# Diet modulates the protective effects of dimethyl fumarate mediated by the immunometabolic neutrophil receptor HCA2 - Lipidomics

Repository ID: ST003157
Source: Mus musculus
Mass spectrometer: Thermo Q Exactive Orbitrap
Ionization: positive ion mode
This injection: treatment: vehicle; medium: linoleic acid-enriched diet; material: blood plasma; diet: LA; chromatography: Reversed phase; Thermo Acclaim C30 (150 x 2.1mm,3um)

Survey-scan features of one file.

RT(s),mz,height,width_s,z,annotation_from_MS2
1261,907.770,1.5e8,16,1,
1261,1283.140,4.1e7,8,1,
1261,1729.556,3.4e7,8,-,
1261,697.591,2.2e7,8,-,
1261,1160.033,2.2e7,8,1,
1261,1792.550,1.6e7,16,-,
1261,1182.097,1.4e7,8,-,
1264,876.802,6.8e9,13,1,TG 52:2; C55H102O6 [M+NH4]+
1264,902.816,2.2e9,13,1,
1264,603.534,5.8e8,13,1,C39H72O5 [M+H-H2O]+
1264,881.756,2.9e8,13,1,C55H102O6 [M+Na]+
1264,1735.568,1.7e8,16,1,
1264,1761.584,5.7e7,16,1,
1264,859.775,2.5e7,11,1,
1264,1573.384,1.6e7,11,-,
1267,850.786,1.9e9,11,1,
1267,577.519,9.3e8,13,1,
1267,551.503,1.2e8,13,1,C35H67O4+
1267,1709.553,1.0e8,11,1,
1267,855.741,7.7e7,13,1,
1267,1740.522,7.5e7,13,1,
1267,1714.506,4.3e7,11,1,
1267,1787.599,1.6e7,13,1,
1267,1688.492,1.5e7,16,-,
1269,928.832,4.2e8,13,1,
1269,824.770,2.1e8,11,1,
1269,664.603,1.3e8,11,1,CE 18:3; C45H74O2 [M+NH4]+
1269,1311.171,5.2e7,16,1,
1269,629.550,2.2e7,11,1,
1272,1337.188,1.3e8,8,1,
1272,954.847,9.2e7,13,1,TG 58:5; C61H108O6 [M+NH4]+
1272,933.787,2.4e7,13,1,
1272,1259.138,2.0e7,11,1,
1272,1549.386,1.6e7,11,1,
1275,690.618,2.3e9,14,1,CE 20:4; C47H76O2 [M+NH4]+
1275,1363.204,1.7e9,14,1,
1275,890.816,1.0e8,11,1,
1275,673.592,7.7e7,11,1,
1275,2035.785,4.6e7,8,1,
1275,1041.935,4.4e7,11,1,
1275,864.801,4.2e7,14,1,TG 51:1; C54H102O6 [M+NH4]+
1275,916.831,3.7e7,16,1,TG 55:3; C58H106O6 [M+NH4]+
1278,695.572,3.1e8,11,1,
1278,1368.155,6.3e7,11,1,
1278,808.775,1.4e7,11,1,
1278,838.786,1.4e7,14,1,TG 49:0; C52H100O6 [M+NH4]+
1280,1389.218,1.2e8,8,1,
1280,782.759,2.5e7,11,1,
1280,537.524,1.5e7,8,-,
1280,1577.417,1.5e7,11,-,
1283,904.833,1.6e9,11,1,
1283,878.817,1.0e9,8,1,
1283,930.847,6.4e8,11,1,
1283,716.633,2.1e8,11,1,CE 22:5; C49H78O2 [M+NH4]+
1283,909.787,1.5e8,11,1,
1283,605.550,1.4e8,11,1,C39H73O4+
1283,883.772,9.4e7,8,1,
1283,631.566,8.2e7,11,1,
1283,935.802,5.9e7,11,1,
1283,956.862,5.1e7,14,1,
1283,721.588,4.2e7,11,1,
1283,1351.203,2.8e7,8,-,
1283,580.538,2.1e7,14,-,
1283,1556.357,1.4e7,8,-,
1286,1313.186,1.2e8,11,1,
1286,852.801,1.1e8,11,1,
1286,1340.205,4.2e7,11,-,
1286,1301.186,2.5e7,11,-,
1286,678.618,1.8e7,11,1,
1288,1289.188,9.9e8,11,1,
1288,1294.142,2.4e7,19,1,
1291,369.351,2.0e9,16,1,C27H45+
1291,666.618,1.7e9,11,1,CE 18:2; C45H76O2 [M+NH4]+
1291,1315.203,1.1e9,11,1,C90H156NO4+
1291,1237.156,1.3e8,11,1,
1291,671.573,1.3e8,16,1,
1291,1017.936,1.1e8,11,1,
1291,1937.769,9.8e7,11,1,
1291,1911.754,9.6e7,11,1,
1291,1963.785,5.4e7,14,1,
1291,1859.722,4.3e7,11,1,
1291,1320.156,3.2e7,16,1,
1291,649.591,2.4e7,11,-,
1291,1273.165,2.4e7,11,1,
1291,1833.708,2.0e7,11,1,
1291,1298.177,1.8e7,14,1,
1291,614.586,1.8e7,11,1,
1291,1967.801,1.3e7,11,-,
1294,1211.141,3.7e7,11,1,
1294,1989.800,3.2e7,11,1,
1296,692.634,6.4e8,11,1,CE 20:3; C47H78O2 [M+NH4]+
1296,1341.219,6.0e8,11,1,
1296,1367.234,2.3e8,14,1,C94H160NO4+
1296,1043.952,2.7e7,11,1,
1296,675.607,2.3e7,11,1,
1296,836.806,1.7e7,14,1,C53H102O5 [M+NH4]+
1299,697.588,1.7e8,14,1,
1299,932.864,1.0e8,14,1,
1299,1329.219,4.9e7,11,1,
1299,1346.172,4.3e7,14,1,
